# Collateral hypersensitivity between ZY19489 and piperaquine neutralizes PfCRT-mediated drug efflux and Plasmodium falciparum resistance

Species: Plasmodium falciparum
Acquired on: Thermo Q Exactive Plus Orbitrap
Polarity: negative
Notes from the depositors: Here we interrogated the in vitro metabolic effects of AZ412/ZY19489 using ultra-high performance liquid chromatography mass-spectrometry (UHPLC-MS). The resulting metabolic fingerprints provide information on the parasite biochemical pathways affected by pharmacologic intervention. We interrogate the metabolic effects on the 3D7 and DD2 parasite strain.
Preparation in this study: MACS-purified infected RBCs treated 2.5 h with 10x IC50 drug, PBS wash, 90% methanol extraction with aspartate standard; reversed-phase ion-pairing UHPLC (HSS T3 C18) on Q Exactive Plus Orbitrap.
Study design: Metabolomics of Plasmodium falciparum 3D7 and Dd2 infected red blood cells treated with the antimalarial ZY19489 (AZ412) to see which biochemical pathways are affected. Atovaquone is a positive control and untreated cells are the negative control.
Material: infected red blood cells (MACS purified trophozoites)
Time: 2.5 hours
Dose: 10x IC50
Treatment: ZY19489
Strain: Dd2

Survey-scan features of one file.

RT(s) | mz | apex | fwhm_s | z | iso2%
1179 | 435.250 | 6.9e4 | 12 | - | -
1180 | 359.292 | 4.2e5 | 6 | 1 | -
1180 | 260.187 | 3.0e5 | 5 | - | -
1180 | 461.182 | 1.6e5 | 5 | - | -
1180 | 299.270 | 1.1e5 | 7 | - | -
1180 | 371.327 | 9.7e4 | 7 | - | -
1180 | 364.261 | 6.7e4 | 11 | - | -
1180 | 441.406 | 1.5e5 | 6 | - | -
1180 | 495.261 | 9.8e4 | 4 | - | -
1181 | 384.195 | 2.4e5 | 7 | - | -
1181 | 359.228 | 8.8e4 | 33 | - | -
1181 | 274.181 | 8.7e4 | 4 | - | -
1181 | 263.213 | 3.2e5 | 5 | - | -
1181 | 262.181 | 2.9e5 | 10 | - | -
1181 | 636.533 | 2.4e5 | 6 | - | -
1181 | 301.250 | 1.9e5 | 5 | - | -
1181 | 782.711 | 1.8e5 | 6 | 2 | -
1181 | 304.192 | 1.6e5 | 10 | - | -
1181 | 578.418 | 1.4e5 | 8 | - | -
1181 | 257.176 | 1.3e5 | 5 | - | -
1181 | 437.266 | 1.1e5 | 67 | - | -
1181 | 430.301 | 1.0e5 | 5 | - | -
1181 | 291.161 | 8.7e4 | 3 | - | -
1181 | 298.239 | 8.3e4 | 21 | - | -
1181 | 343.297 | 8.3e4 | 6 | - | -
1181 | 484.412 | 8.1e4 | 6 | - | -
1181 | 316.192 | 7.9e4 | 8 | - | -
1181 | 400.290 | 7.9e4 | 11 | - | -
1181 | 356.264 | 7.5e4 | 12 | - | -
1181 | 368.208 | 7.1e4 | 9 | - | -
1182 | 323.235 | 4.0e5 | 6 | 1 | -
1182 | 384.276 | 2.6e5 | 5 | - | -
1182 | 404.227 | 1.7e5 | 4 | - | -
1182 | 373.244 | 1.7e5 | 6 | - | -
1182 | 250.153 | 1.6e5 | 4 | - | -
1182 | 386.275 | 1.5e5 | 15 | - | -
1182 | 359.212 | 1.4e5 | 6 | - | -
1182 | 467.349 | 1.1e5 | 6 | - | -
1182 | 426.323 | 1.0e5 | 5 | - | -
1182 | 313.221 | 9.4e4 | 10 | - | -
1182 | 374.218 | 7.3e4 | 9 | - | -
1182 | 418.326 | 3.2e5 | 42 | - | -
1182 | 339.266 | 1.8e5 | 8 | - | -
1182 | 608.429 | 1.5e5 | 3 | - | -
1182 | 403.231 | 7.1e4 | 3 | - | -
1183 | 355.225 | 5.3e5 | 7 | 1 | 18
1183 | 372.214 | 4.4e5 | 6 | - | -
1183 | 294.208 | 3.9e5 | 16 | 1 | 62
1183 | 280.180 | 3.9e5 | 5 | - | -
1183 | 410.339 | 3.1e5 | 5 | 1 | -
1183 | 395.256 | 2.2e5 | 49 | - | -
1183 | 536.371 | 2.2e5 | 5 | - | -
1183 | 279.161 | 2.1e5 | 6 | - | -
1183 | 398.266 | 1.3e5 | 5 | - | -
1183 | 404.245 | 1.3e5 | 42 | - | -
1183 | 411.251 | 1.3e5 | 42 | - | -
1183 | 331.180 | 1.1e5 | 9 | - | -
1183 | 349.222 | 1.1e5 | 11 | - | -
1183 | 609.460 | 1.1e5 | 3 | - | -
1183 | 637.537 | 1.0e5 | 5 | - | -
1183 | 375.229 | 1.0e5 | 37 | - | -
1183 | 783.510 | 9.8e4 | 4 | - | -
1183 | 293.140 | 9.3e4 | 6 | - | -
1183 | 469.329 | 8.5e4 | 6 | - | -
1183 | 304.156 | 8.0e4 | 6 | - | -
1183 | 410.275 | 7.5e4 | 15 | - | -
1183 | 380.292 | 7.2e4 | 9 | - | -
1183 | 400.271 | 7.1e4 | 11 | - | -
1184 | 349.250 | 5.6e5 | 9 | - | -
1184 | 355.297 | 4.4e5 | 6 | 1 | -
1184 | 286.203 | 4.1e5 | 6 | - | -
1184 | 401.302 | 2.4e5 | 27 | - | -
1184 | 316.229 | 2.1e5 | 6 | - | -
1184 | 470.397 | 2.1e5 | 9 | 1 | -
1184 | 592.434 | 1.5e5 | 3 | - | -
1184 | 418.292 | 1.3e5 | 9 | - | -
1184 | 388.233 | 1.2e5 | 6 | - | -
1184 | 514.285 | 1.1e5 | 4 | - | -
1184 | 358.216 | 1.1e5 | 18 | - | -
1184 | 385.235 | 9.5e4 | 12 | - | -
1184 | 404.263 | 9.0e4 | 13 | - | -
1184 | 387.251 | 8.7e4 | 7 | - | -
1184 | 367.225 | 8.7e4 | 10 | - | -
1184 | 367.297 | 8.4e4 | 10 | - | -
1184 | 282.227 | 7.1e4 | 2 | - | -
1185 | 385.179 | 2.6e5 | 5 | - | -
1185 | 373.235 | 2.5e5 | 7 | - | -
1185 | 644.465 | 1.2e5 | 3 | - | -
1185 | 481.292 | 8.4e4 | 7 | - | -
1185 | 258.171 | 8.1e4 | 5 | - | -
1185 | 747.565 | 7.4e4 | 2 | - | -
1185 | 449.151 | 6.2e5 | 5 | 1 | -
1185 | 370.216 | 4.0e5 | 5 | 1 | -
1185 | 396.240 | 2.7e5 | 18 | - | -
1185 | 369.313 | 1.8e5 | 8 | - | -
1185 | 385.227 | 1.6e5 | 8 | - | -
1185 | 405.259 | 1.3e5 | 15 | - | -
1185 | 350.253 | 1.3e5 | 8 | - | -
1185 | 661.554 | 1.3e5 | 6 | - | -
1185 | 325.203 | 1.2e5 | 14 | - | -
1185 | 414.287 | 9.1e4 | 6 | - | -
1185 | 283.239 | 7.3e4 | 8 | - | -
1185 | 356.318 | 6.9e4 | 3 | - | -
1185 | 388.214 | 6.8e4 | 4 | - | -
1186 | 332.224 | 3.4e5 | 12 | 1 | -
1186 | 440.264 | 2.3e5 | 5 | - | -
1186 | 318.229 | 2.0e5 | 6 | - | -
1186 | 494.397 | 1.8e5 | 5 | - | -
1186 | 375.243 | 1.1e5 | 11 | - | -
1186 | 386.211 | 1.1e5 | 5 | - | -
1186 | 372.195 | 9.2e4 | 3 | - | -
1186 | 293.224 | 9.0e4 | 7 | - | -
1186 | 919.232 | 7.4e4 | 3 | - | -
1186 | 347.211 | 7.4e4 | 5 | - | -
1186 | 439.346 | 7.3e4 | 2 | - | -
1186 | 443.350 | 7.2e4 | 4 | - | -
1186 | 364.250 | 6.6e5 | 9 | 1 | -
1186 | 371.256 | 4.6e5 | 17 | 1 | -
1186 | 392.209 | 4.3e5 | 5 | 1 | -
1186 | 256.229 | 4.3e5 | 5 | - | -
1186 | 336.219 | 3.8e5 | 29 | 1 | -
1186 | 335.211 | 3.4e5 | 14 | - | -
1186 | 300.238 | 3.2e5 | 19 | - | -
1186 | 296.223 | 2.9e5 | 5 | - | -
1186 | 322.239 | 2.7e5 | 15 | - | -
1186 | 347.234 | 2.2e5 | 32 | - | -
1186 | 292.205 | 2.0e5 | 5 | - | -
1186 | 413.266 | 1.6e5 | 38 | - | -
1186 | 435.270 | 1.4e5 | 4 | - | -
1186 | 951.258 | 1.4e5 | 7 | 1 | -
1186 | 415.355 | 1.2e5 | 6 | - | -
1186 | 408.324 | 1.2e5 | 5 | - | -
1186 | 361.227 | 1.1e5 | 9 | - | -
1186 | 439.267 | 1.1e5 | 4 | - | -
1186 | 423.251 | 1.0e5 | 69 | - | -
1186 | 455.386 | 9.6e4 | 15 | - | -
1186 | 405.240 | 9.1e4 | 41 | - | -
1186 | 306.185 | 9.0e4 | 9 | - | -
1186 | 281.187 | 8.6e4 | 5 | - | -
1186 | 419.329 | 8.4e4 | 9 | - | -
1186 | 416.302 | 8.4e4 | 3 | - | -
1186 | 319.216 | 8.0e4 | 6 | - | -
1186 | 306.172 | 7.8e4 | 11 | - | -
1186 | 331.174 | 6.9e4 | 7 | - | -
1186 | 343.225 | 6.8e4 | 3 | - | -
1187 | 305.209 | 3.0e5 | 4 | - | -
1187 | 393.349 | 2.1e5 | 6 | - | -
1187 | 323.271 | 1.9e5 | 6 | - | -
1187 | 478.318 | 1.4e5 | 7 | - | -
1187 | 526.459 | 1.3e5 | 35 | - | -
1187 | 354.239 | 1.2e5 | 6 | - | -
1187 | 376.214 | 1.2e5 | 70 | - | -
1187 | 650.992 | 1.2e5 | 3 | - | -
1187 | 294.219 | 1.1e5 | 5 | - | -
1187 | 434.274 | 8.9e4 | 5 | - | -
1187 | 341.209 | 8.5e4 | 6 | - | -
1187 | 283.203 | 8.0e4 | 15 | - | -
1187 | 393.248 | 7.7e4 | 10 | - | -
1187 | 286.239 | 6.9e4 | 9 | - | -
1187 | 426.287 | 6.7e4 | 3 | - | -
1188 | 418.261 | 3.5e5 | 6 | 1 | -
1188 | 394.216 | 1.4e5 | 5 | - | -
1188 | 340.228 | 1.1e5 | 4 | - | -
1188 | 328.169 | 9.6e4 | 5 | - | -
1188 | 275.187 | 6.0e5 | 6 | 1 | -
1188 | 285.126 | 3.5e5 | 5 | 1 | -
1188 | 358.239 | 2.4e5 | 5 | - | -
1188 | 343.213 | 7.9e4 | 3 | - | -
1189 | 316.169 | 2.1e5 | 6 | - | -
1189 | 283.111 | 2.0e5 | 4 | - | -
1189 | 265.145 | 1.8e5 | 5 | - | -
1189 | 431.313 | 1.6e5 | 18 | - | -
1189 | 526.496 | 1.2e5 | 5 | - | -
1189 | 523.339 | 9.1e4 | 3 | - | -
1189 | 452.266 | 8.2e4 | 7 | - | -
1189 | 467.266 | 3.0e5 | 4 | - | -
1189 | 362.245 | 1.2e5 | 6 | - | -
1189 | 317.245 | 1.1e5 | 3 | - | -
1189 | 407.269 | 1.0e5 | 14 | - | -
1189 | 276.197 | 9.8e4 | 7 | - | -
1189 | 426.298 | 9.0e4 | 7 | - | -
1189 | 445.272 | 7.0e4 | 13 | - | -
1190 | 251.153 | 6.1e5 | 5 | 1 | -
1190 | 464.303 | 5.6e5 | 5 | 1 | -
1190 | 330.185 | 5.0e5 | 5 | 1 | 35
1190 | 384.240 | 3.3e5 | 7 | 1 | -
1190 | 431.221 | 2.9e5 | 4 | - | -
1190 | 362.282 | 2.8e5 | 5 | - | -
1190 | 365.197 | 2.5e5 | 5 | - | -
1190 | 390.229 | 2.2e5 | 9 | - | -
1190 | 386.255 | 1.8e5 | 21 | - | -
1190 | 307.203 | 1.7e5 | 7 | - | -
1190 | 389.245 | 1.4e5 | 17 | - | -
1190 | 501.250 | 1.3e5 | 3 | - | -
1190 | 528.475 | 8.4e4 | 12 | - | -
1190 | 448.271 | 8.2e4 | 13 | - | -
1190 | 345.219 | 7.5e4 | 12 | - | -
1190 | 431.292 | 7.2e4 | 9 | - | -
1190 | 269.224 | 7.1e4 | 4 | - | -
1190 | 330.229 | 6.6e5 | 16 | 1 | -
1190 | 449.174 | 5.9e5 | 5 | 1 | 30
1190 | 284.223 | 5.9e5 | 6 | 1 | -
1190 | 887.424 | 3.6e5 | 4 | 1 | -
1190 | 571.328 | 2.4e5 | 3 | - | -
1190 | 425.266 | 1.8e5 | 19 | - | -
1190 | 326.316 | 1.2e5 | 3 | - | -
1190 | 640.350 | 1.2e5 | 4 | - | -
1190 | 428.266 | 1.2e5 | 13 | - | -
1190 | 463.282 | 1.1e5 | 73 | - | -
1190 | 394.271 | 9.8e4 | 13 | - | -
1190 | 419.256 | 9.8e4 | 55 | - | -
1190 | 433.218 | 9.6e4 | 3 | - | -
1190 | 440.339 | 9.6e4 | 2 | - | -
1190 | 650.476 | 9.4e4 | 6 | - | -
1190 | 307.155 | 8.9e4 | 4 | - | -
1190 | 429.334 | 8.8e4 | 14 | - | -
1190 | 345.240 | 7.9e4 | 7 | - | -
1190 | 440.322 | 7.5e4 | 7 | - | -
1190 | 350.282 | 7.4e4 | 3 | - | -
1190 | 361.214 | 7.3e4 | 9 | - | -
1191 | 621.522 | 6.0e5 | 4 | 1 | -
1191 | 262.145 | 3.7e5 | 5 | 1 | -
1191 | 290.177 | 3.1e5 | 14 | - | -
1191 | 722.559 | 2.3e5 | 4 | 1 | -
1191 | 607.506 | 1.9e5 | 7 | - | -
1191 | 509.360 | 1.7e5 | 6 | - | -
1191 | 373.227 | 1.4e5 | 6 | - | -
1191 | 255.197 | 1.3e5 | 9 | - | -
1191 | 326.296 | 1.2e5 | 6 | - | -
1191 | 823.549 | 1.1e5 | 3 | - | -
1191 | 281.176 | 1.0e5 | 6 | - | -
1191 | 309.255 | 1.0e5 | 6 | - | -
1191 | 388.250 | 8.9e4 | 5 | - | -
1191 | 320.201 | 8.6e4 | 7 | - | -
1191 | 443.386 | 8.6e4 | 3 | - | -
1191 | 431.256 | 8.4e4 | 14 | - | -
1191 | 497.324 | 8.1e4 | 6 | - | -
1191 | 430.338 | 7.2e4 | 2 | - | -
1192 | 304.169 | 9.5e4 | 5 | - | -
1192 | 291.161 | 6.6e5 | 5 | 1 | -
1192 | 431.335 | 5.1e5 | 6 | - | -
1192 | 457.402 | 5.1e5 | 6 | 1 | -
1192 | 595.506 | 2.5e5 | 4 | - | -
1192 | 636.533 | 1.5e5 | 4 | - | -
1192 | 611.539 | 1.5e5 | 3 | - | -
1192 | 597.522 | 1.3e5 | 5 | - | -
1192 | 433.357 | 1.3e5 | 5 | - | -
1192 | 675.603 | 1.1e5 | 3 | - | -
1192 | 680.596 | 1.0e5 | 3 | - | -
1192 | 692.560 | 1.0e5 | 5 | - | -
1192 | 356.317 | 8.6e4 | 3 | - | -
1192 | 398.266 | 7.7e4 | 4 | - | -
1192 | 279.180 | 7.4e4 | 4 | - | -
1193 | 277.145 | 5.8e5 | 5 | 1 | -
1193 | 408.310 | 5.0e5 | 6 | 1 | -
1193 | 403.274 | 4.9e5 | 5 | - | -
1193 | 653.621 | 3.5e5 | 4 | 1 | -
1193 | 422.295 | 1.9e5 | 5 | - | -
1193 | 311.187 | 1.3e5 | 5 | - | -
1193 | 514.372 | 1.2e5 | 7 | - | -
1193 | 392.317 | 1.2e5 | 11 | - | -
1193 | 649.554 | 1.2e5 | 3 | - | -
1193 | 771.518 | 1.0e5 | 4 | - | -
1193 | 446.347 | 9.3e4 | 3 | - | -
1193 | 350.174 | 9.0e4 | 5 | - | -
1193 | 460.324 | 9.0e4 | 3 | - | -
1193 | 469.438 | 8.0e4 | 19 | - | -
1193 | 277.192 | 7.5e4 | 16 | - | -
1193 | 439.355 | 4.8e5 | 13 | 1 | -
1193 | 365.245 | 4.0e5 | 51 | 1 | -
1193 | 265.181 | 3.9e5 | 5 | - | -
1193 | 427.318 | 3.5e5 | 6 | 1 | -
1193 | 543.363 | 2.4e5 | 5 | 1 | -
1193 | 515.368 | 2.3e5 | 8 | - | -
1193 | 430.293 | 1.4e5 | 5 | - | -
1193 | 542.367 | 1.3e5 | 5 | - | -
1193 | 405.271 | 1.2e5 | 5 | - | -
1193 | 329.209 | 1.2e5 | 6 | - | -
1193 | 627.533 | 9.5e4 | 3 | - | -
1193 | 463.338 | 9.0e4 | 3 | - | -
1193 | 664.492 | 8.8e4 | 3 | - | -
1193 | 321.196 | 6.9e4 | 7 | - | -
1193 | 478.300 | 6.7e4 | 3 | - | -
1194 | 349.227 | 6.3e5 | 5 | - | -
1194 | 373.271 | 4.6e5 | 7 | 1 | -
1194 | 372.276 | 3.0e5 | 5 | - | -
1194 | 346.203 | 2.7e5 | 8 | - | -
1194 | 328.250 | 2.5e5 | 7 | - | -
1194 | 351.224 | 2.0e5 | 5 | - | -
1194 | 662.585 | 1.8e5 | 5 | 1 | -
1194 | 342.265 | 1.4e5 | 7 | - | -
1194 | 283.192 | 1.0e5 | 14 | - | -
1194 | 640.565 | 8.9e4 | 2 | - | -
1194 | 389.318 | 8.4e4 | 3 | - | -
1194 | 419.330 | 7.6e4 | 5 | - | -
1194 | 487.301 | 3.7e5 | 5 | 1 | -
1194 | 486.305 | 1.9e5 | 5 | - | -
1195 | 421.272 | 4.8e5 | 7 | 1 | -
1195 | 579.473 | 1.0e5 | 3 | - | -
1195 | 290.190 | 7.5e4 | 2 | - | -
1195 | 375.251 | 7.3e4 | 3 | - | -
1196 | 314.234 | 4.3e5 | 6 | 1 | -
1196 | 263.213 | 3.7e5 | 5 | - | -
1196 | 557.491 | 3.4e5 | 4 | 1 | -
1196 | 422.339 | 2.2e5 | 5 | - | -
1196 | 544.433 | 1.8e5 | 4 | - | -
1196 | 499.376 | 1.7e5 | 5 | - | -
1196 | 553.423 | 1.4e5 | 4 | - | -
1196 | 481.365 | 8.9e4 | 3 | - | -
1196 | 485.397 | 4.1e5 | 3 | 1 | -
1196 | 531.402 | 1.6e5 | 4 | - | -
1196 | 540.402 | 1.4e5 | 5 | - | -
1196 | 554.417 | 1.1e5 | 3 | - | -
1196 | 540.439 | 9.4e4 | 4 | - | -
1196 | 258.208 | 9.4e4 | 5 | - | -
1196 | 251.166 | 8.7e4 | 9 | - | -
1196 | 528.402 | 7.7e4 | 3 | - | -
1196 | 455.423 | 7.3e4 | 9 | - | -
1196 | 495.381 | 7.1e4 | 7 | - | -
1197 | 513.391 | 6.5e5 | 6 | 1 | -
1197 | 512.407 | 6.2e5 | 3 | 1 | -
1197 | 503.407 | 5.2e5 | 3 | 1 | -
1197 | 483.342 | 4.6e5 | 3 | 1 | -
1197 | 511.376 | 3.7e5 | 4 | 1 | -
1197 | 410.256 | 3.6e5 | 39 | 1 | -
1197 | 350.217 | 3.4e5 | 5 | - | -
1197 | 334.209 | 2.9e5 | 5 | - | -
1197 | 514.423 | 2.9e5 | 3 | 1 | -
1197 | 525.391 | 2.7e5 | 5 | 1 | -
1197 | 291.198 | 2.6e5 | 5 | - | -
1197 | 596.465 | 2.4e5 | 4 | 1 | -
1197 | 326.165 | 2.0e5 | 5 | - | -
1197 | 581.418 | 1.9e5 | 4 | - | -
1197 | 501.392 | 1.9e5 | 5 | - | -
1197 | 349.221 | 1.7e5 | 6 | - | -
1197 | 515.407 | 1.7e5 | 6 | - | -
1197 | 386.211 | 1.7e5 | 7 | - | -
1197 | 588.485 | 1.6e5 | 4 | - | -
1197 | 529.386 | 1.6e5 | 4 | - | -
1197 | 364.194 | 1.6e5 | 3 | - | -
1197 | 389.303 | 1.5e5 | 5 | - | -
1197 | 583.434 | 1.5e5 | 4 | - | -
1197 | 582.450 | 1.5e5 | 6 | - | -
1197 | 542.418 | 1.2e5 | 3 | - | -
1197 | 494.397 | 1.2e5 | 5 | - | -
1197 | 363.197 | 1.1e5 | 3 | - | -
1197 | 624.460 | 1.0e5 | 3 | - | -
1197 | 580.434 | 9.9e4 | 3 | - | -
1197 | 600.460 | 9.4e4 | 3 | - | -
1197 | 556.434 | 9.2e4 | 5 | - | -
1197 | 404.266 | 8.9e4 | 3 | - | -
1197 | 510.392 | 8.6e4 | 4 | - | -
1197 | 562.452 | 8.4e4 | 3 | - | -
1197 | 350.921 | 8.1e4 | 5 | - | -
1197 | 407.204 | 8.0e4 | 3 | - | -
1197 | 530.418 | 7.7e4 | 3 | - | -
1197 | 421.249 | 7.5e4 | 6 | - | -
1197 | 429.253 | 7.4e4 | 3 | - | -
1197 | 610.445 | 7.3e4 | 2 | - | -
1197 | 413.274 | 7.3e4 | 5 | - | -
1197 | 551.407 | 7.0e4 | 3 | - | -
1197 | 443.350 | 6.9e4 | 15 | - | -
1197 | 350.234 | 5.2e5 | 42 | - | -
1197 | 401.258 | 4.7e5 | 6 | 1 | 29
1197 | 365.281 | 3.4e5 | 7 | - | -
1197 | 390.266 | 3.4e5 | 8 | - | -
1197 | 471.381 | 3.2e5 | 7 | 1 | -
1197 | 317.201 | 2.9e5 | 5 | - | -
1197 | 584.465 | 2.2e5 | 4 | - | -
1197 | 426.323 | 1.8e5 | 5 | - | -
1197 | 459.345 | 1.6e5 | 5 | - | -
1197 | 598.444 | 1.5e5 | 3 | - | -
1197 | 539.407 | 1.1e5 | 6 | - | -
1197 | 381.125 | 1.1e5 | 4 | - | -
1197 | 316.229 | 1.0e5 | 7 | - | -
1197 | 471.362 | 1.0e5 | 5 | - | -
1197 | 568.433 | 1.0e5 | 3 | - | -
1197 | 579.402 | 9.8e4 | 3 | - | -
1197 | 319.198 | 9.2e4 | 4 | - | -
1197 | 866.476 | 9.0e4 | 3 | - | -
1197 | 408.200 | 8.9e4 | 2 | - | -
1197 | 319.216 | 8.8e4 | 4 | - | -
1197 | 428.277 | 8.3e4 | 5 | - | -
1197 | 457.329 | 8.2e4 | 4 | - | -
1197 | 642.544 | 8.0e4 | 2 | - | -
1197 | 480.381 | 7.4e4 | 3 | - | -
1197 | 333.255 | 7.4e4 | 17 | - | -
1197 | 403.282 | 7.1e4 | 2 | - | -
1197 | 415.238 | 7.0e4 | 3 | - | -
1197 | 454.301 | 6.9e4 | 3 | - | -
1197 | 694.576 | 6.8e4 | 2 | - | -
1198 | 586.481 | 1.2e5 | 5 | - | -
1198 | 307.156 | 7.9e4 | 5 | - | -
1198 | 400.319 | 6.9e4 | 5 | - | -
1198 | 483.381 | 1.7e5 | 7 | - | -
1199 | 279.244 | 4.8e5 | 5 | 1 | -
1199 | 487.412 | 4.5e5 | 4 | 1 | -
1199 | 253.218 | 2.0e5 | 14 | - | -
1199 | 919.232 | 1.4e5 | 5 | - | -
1199 | 321.255 | 1.1e5 | 21 | - | -
